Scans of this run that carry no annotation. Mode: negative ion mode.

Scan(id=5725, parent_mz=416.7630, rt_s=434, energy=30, peaks=[(201.072,13),(202.079,100),(203.086,53),(220.886,16),(222.885,9),(360.797,9),(363.370,2)])

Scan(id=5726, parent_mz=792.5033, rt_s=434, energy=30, peaks=[(107.930,2),(127.055,2),(201.071,12),(202.057,2),(202.079,100),(203.086,54),(374.773,3),(376.772,3),(512.690,5),(514.683,18),(516.682,16),(652.598,2),(654.598,3),(742.972,2)])

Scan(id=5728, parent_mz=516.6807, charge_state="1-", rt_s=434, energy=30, peaks=[(201.072,3),(202.079,27),(203.086,14),(236.861,59),(237.864,7),(238.859,100),(239.862,5),(240.858,23),(254.872,2),(256.870,4),(294.884,2),(322.828,1),(340.839,1),(374.773,8),(375.776,2),(376.771,38),(377.776,3),(378.770,28),(394.781,5),(396.779,2)])

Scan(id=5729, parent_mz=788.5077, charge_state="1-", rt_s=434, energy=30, peaks=[(201.072,14),(202.057,2),(202.079,98),(203.087,49),(204.070,2),(236.863,3),(252.892,2),(252.951,2),(374.774,17),(392.787,2),(404.207,2),(512.609,2),(512.685,100),(512.784,3),(513.690,3),(650.597,15),(662.606,5),(676.062,2)])

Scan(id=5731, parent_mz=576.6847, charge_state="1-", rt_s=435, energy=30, peaks=[(201.071,13),(202.058,1),(202.079,100),(203.086,48),(236.862,4),(238.859,2),(374.773,4),(376.773,4),(466.078,2),(512.684,2)])

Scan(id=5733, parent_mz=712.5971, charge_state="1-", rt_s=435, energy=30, peaks=[(201.072,4),(202.079,28),(203.086,15),(236.862,6),(374.773,42),(376.773,2),(378.771,1),(392.783,3),(512.686,100),(513.689,4),(514.686,4),(516.684,3),(518.683,2),(550.669,1),(572.704,1),(650.597,7)])

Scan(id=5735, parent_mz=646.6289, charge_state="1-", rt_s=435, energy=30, peaks=[(69.001,2),(201.071,11),(202.079,100),(203.086,50),(232.839,2),(314.114,2),(321.989,2),(464.729,2),(520.697,11),(546.673,21),(564.679,3),(576.656,2),(606.513,2)])

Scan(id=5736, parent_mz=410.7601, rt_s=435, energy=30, peaks=[(53.920,2),(201.052,2),(201.071,13),(202.079,100),(203.086,53),(236.861,3),(238.860,4),(267.743,2),(270.849,7),(272.847,11),(288.862,3),(290.857,2),(326.814,4),(328.806,54),(346.818,2),(365.198,2),(384.775,6)])

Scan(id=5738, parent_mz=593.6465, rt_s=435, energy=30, peaks=[(122.950,2),(122.961,7),(201.000,2),(201.072,12),(202.057,2),(202.079,100),(203.087,54),(236.861,39),(319.753,2),(374.773,92),(375.778,2),(380.672,2),(392.782,9),(464.719,2),(512.686,18),(557.548,2)])

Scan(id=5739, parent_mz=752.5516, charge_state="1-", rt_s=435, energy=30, peaks=[(201.071,13),(202.079,100),(203.086,47),(374.776,3),(376.773,5),(436.313,2),(512.685,19),(513.679,2),(514.683,41),(514.772,3),(595.641,2),(650.608,2),(652.596,15),(731.381,2)])

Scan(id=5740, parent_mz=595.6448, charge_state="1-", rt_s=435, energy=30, peaks=[(84.930,2),(159.964,2),(164.021,2),(175.032,2),(201.072,11),(202.079,100),(203.086,49),(236.860,8),(238.862,2),(328.290,2),(358.796,3),(374.772,15),(376.772,4),(496.709,5),(512.687,2),(514.679,2)])

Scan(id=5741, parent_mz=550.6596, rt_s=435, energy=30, peaks=[(130.954,2),(201.071,15),(202.079,100),(203.086,55),(236.861,4),(238.860,5),(287.876,2),(306.304,2),(466.717,4),(468.716,16)])

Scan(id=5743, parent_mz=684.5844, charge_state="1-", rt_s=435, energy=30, peaks=[(151.059,1),(201.071,10),(202.059,1),(202.079,91),(202.978,2),(203.086,45),(236.862,5),(374.773,4),(446.726,1),(464.723,3),(502.702,5),(520.694,42),(521.689,2),(528.660,3),(546.673,100),(547.676,5),(547.998,2),(564.688,4),(576.660,8),(584.634,2),(596.636,4),(602.639,42),(603.642,4),(622.604,3),(640.613,7),(646.626,2),(658.606,41),(659.605,3)])

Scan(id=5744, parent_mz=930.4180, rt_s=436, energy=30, peaks=[(106.960,1),(201.072,12),(202.058,2),(202.079,100),(203.051,2),(203.086,48),(325.789,2),(383.121,2),(433.443,2),(476.086,1),(512.686,3),(514.687,6),(516.686,4),(652.595,8),(654.595,7),(838.614,2)])

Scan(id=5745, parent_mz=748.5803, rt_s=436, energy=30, peaks=[(201.072,10),(202.059,1),(202.079,100),(203.086,52),(221.848,1),(223.070,2),(236.862,3),(238.048,1),(238.079,2),(370.895,2),(418.804,2),(512.686,2),(548.675,2),(553.627,2),(604.632,9),(660.606,4)])

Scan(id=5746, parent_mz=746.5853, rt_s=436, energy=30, peaks=[(201.071,15),(202.057,3),(202.079,100),(203.087,48),(546.677,2),(602.641,11),(658.610,7)])

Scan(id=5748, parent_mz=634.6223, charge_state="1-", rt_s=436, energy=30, peaks=[(78.959,1),(201.071,9),(202.079,78),(203.086,39),(220.887,11),(236.863,4),(358.716,2),(358.799,100),(359.802,2),(373.153,1),(374.774,11),(376.813,7),(468.719,3),(496.711,80),(497.718,2),(512.687,5),(514.675,2)])

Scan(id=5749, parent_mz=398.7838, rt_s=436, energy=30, peaks=[(66.046,2),(122.960,2),(201.071,14),(202.079,100),(202.978,2),(203.086,50)])

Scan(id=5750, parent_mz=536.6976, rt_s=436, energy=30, peaks=[(62.012,2),(120.958,1),(201.071,13),(202.079,100),(203.086,51),(236.861,2),(337.387,2),(374.772,3),(480.736,1)])

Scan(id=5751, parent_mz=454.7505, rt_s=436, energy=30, peaks=[(55.059,2),(63.080,2),(122.960,2),(201.071,13),(201.229,2),(202.079,100),(203.086,52),(236.861,10),(325.777,2),(374.773,2)])

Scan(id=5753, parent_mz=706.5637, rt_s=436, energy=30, peaks=[(201.072,3),(202.079,28),(203.086,14),(236.861,4),(374.772,34),(392.782,3),(512.685,100),(513.690,3),(650.595,5)])

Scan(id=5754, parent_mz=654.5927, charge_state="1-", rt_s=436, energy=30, peaks=[(201.071,17),(202.079,100),(203.086,48),(236.861,3),(238.861,4),(244.802,2),(317.833,2),(333.404,2),(352.088,2),(374.776,8),(376.772,18),(378.770,7),(514.683,11),(516.683,8)])

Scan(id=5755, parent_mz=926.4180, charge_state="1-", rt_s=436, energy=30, peaks=[(141.070,2),(201.072,13),(202.044,2),(202.079,100),(203.086,47),(512.686,23),(650.597,32),(800.514,4)])

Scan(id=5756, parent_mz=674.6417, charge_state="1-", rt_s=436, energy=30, peaks=[(182.964,2),(201.072,12),(202.079,100),(203.051,2),(203.086,56),(291.045,2),(374.773,5),(512.683,19)])

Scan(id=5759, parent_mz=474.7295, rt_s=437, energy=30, peaks=[(57.912,2),(67.032,2),(117.980,2),(201.072,12),(202.079,100),(203.086,52),(236.861,28),(238.859,4),(271.880,2),(307.956,2),(336.805,2),(350.696,2),(374.773,23)])

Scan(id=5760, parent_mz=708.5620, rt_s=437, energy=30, peaks=[(201.072,12),(202.057,2),(202.079,100),(202.977,2),(203.086,48),(238.803,2),(374.776,5),(376.774,6),(420.658,2),(432.798,2),(512.685,10),(513.697,2),(514.683,20),(546.669,3)])

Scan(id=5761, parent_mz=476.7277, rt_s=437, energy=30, peaks=[(200.929,2),(201.072,15),(202.079,100),(203.086,49),(236.862,7),(238.860,6),(376.770,9)])

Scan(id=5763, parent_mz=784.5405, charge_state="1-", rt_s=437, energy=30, peaks=[(201.071,15),(202.058,2),(202.079,100),(203.086,56),(236.863,4),(275.022,2),(512.687,4),(520.692,2),(546.674,7),(602.640,6),(606.609,2),(608.656,2),(622.602,2),(640.604,9),(652.603,3),(658.458,2),(658.605,90),(658.749,3),(659.605,4),(678.574,3),(684.585,47),(684.723,3),(685.588,4),(702.601,4),(714.583,4),(740.560,5)])

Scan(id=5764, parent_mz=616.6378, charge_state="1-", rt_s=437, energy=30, peaks=[(201.035,2),(201.071,13),(202.079,100),(203.086,52),(236.862,2),(376.771,5),(378.767,4),(467.075,2),(514.682,3),(516.685,6)])

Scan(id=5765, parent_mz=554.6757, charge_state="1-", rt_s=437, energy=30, peaks=[(65.954,1),(132.941,2),(201.071,13),(202.079,100),(202.978,2),(203.086,50),(220.887,3),(305.115,1),(334.761,2),(358.800,6),(360.798,6),(498.712,2)])

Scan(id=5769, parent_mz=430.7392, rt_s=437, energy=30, peaks=[(201.072,2),(202.079,16),(203.086,8),(236.861,100),(237.864,1),(254.872,3),(374.773,17),(392.783,2)])

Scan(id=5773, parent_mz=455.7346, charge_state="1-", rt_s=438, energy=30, peaks=[(78.959,2),(122.960,9),(198.799,2),(201.072,12),(202.059,2),(202.079,100),(202.978,2),(203.086,47),(220.888,4),(236.861,65),(254.871,2),(374.773,6)])

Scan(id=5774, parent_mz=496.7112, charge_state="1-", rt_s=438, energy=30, peaks=[(201.071,12),(202.079,100),(203.086,47),(220.887,65),(220.913,5),(236.861,15),(273.029,3),(358.800,46)])

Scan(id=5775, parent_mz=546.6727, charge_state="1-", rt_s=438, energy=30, peaks=[(201.072,13),(202.079,100),(203.086,45),(236.861,13),(258.149,3),(382.780,4),(408.760,22),(426.771,7),(438.754,4),(464.725,29),(520.693,21)])

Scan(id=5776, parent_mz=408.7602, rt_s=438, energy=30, peaks=[(54.050,3),(59.033,3),(108.848,3),(174.944,3),(201.071,12),(202.079,100),(202.102,6),(203.087,50),(236.861,19),(270.849,51),(288.859,21),(326.814,33),(344.827,5),(382.781,10),(408.760,5)])

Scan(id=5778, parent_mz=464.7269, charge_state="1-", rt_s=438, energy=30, peaks=[(50.968,2),(59.014,2),(78.959,3),(88.862,2),(201.071,8),(202.079,59),(202.102,3),(203.087,24),(212.960,2),(236.862,62),(236.891,4),(237.863,2),(254.873,3),(270.849,16),(288.860,7),(306.090,3),(381.957,2),(382.781,22),(408.761,100),(409.760,4),(411.413,2),(426.771,41),(438.750,10),(452.752,7),(464.728,6)])

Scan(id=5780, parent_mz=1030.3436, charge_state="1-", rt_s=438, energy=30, peaks=[(113.025,4),(132.076,3),(161.046,4),(179.057,5),(201.072,14),(202.079,100),(202.102,4),(203.086,54),(335.090,3),(383.120,7),(545.177,9),(869.275,5)])

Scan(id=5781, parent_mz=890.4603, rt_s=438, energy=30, peaks=[(115.096,3),(201.071,14),(202.079,100),(202.102,5),(203.086,51),(217.155,3),(249.293,3),(422.056,3),(467.084,3),(514.678,3),(559.372,3),(621.463,3),(650.606,4),(652.599,11)])

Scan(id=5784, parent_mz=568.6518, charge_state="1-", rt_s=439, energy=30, peaks=[(201.072,14),(202.079,100),(202.102,6),(203.086,55),(220.790,3),(236.861,44),(296.026,3),(374.773,83),(392.785,10),(512.687,21)])

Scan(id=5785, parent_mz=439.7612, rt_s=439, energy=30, peaks=[(67.001,3),(139.853,3),(201.071,14),(202.079,100),(203.086,48),(270.229,3),(285.225,2)])

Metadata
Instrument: Thermo Orbitrap Exploris 120
Run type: pooled QC
Run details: chromatography: HILIC; ACQUITY UPLC BEH Amide (150 x 2.1 mm, 1.7 μm); material: Tumor cells
Title: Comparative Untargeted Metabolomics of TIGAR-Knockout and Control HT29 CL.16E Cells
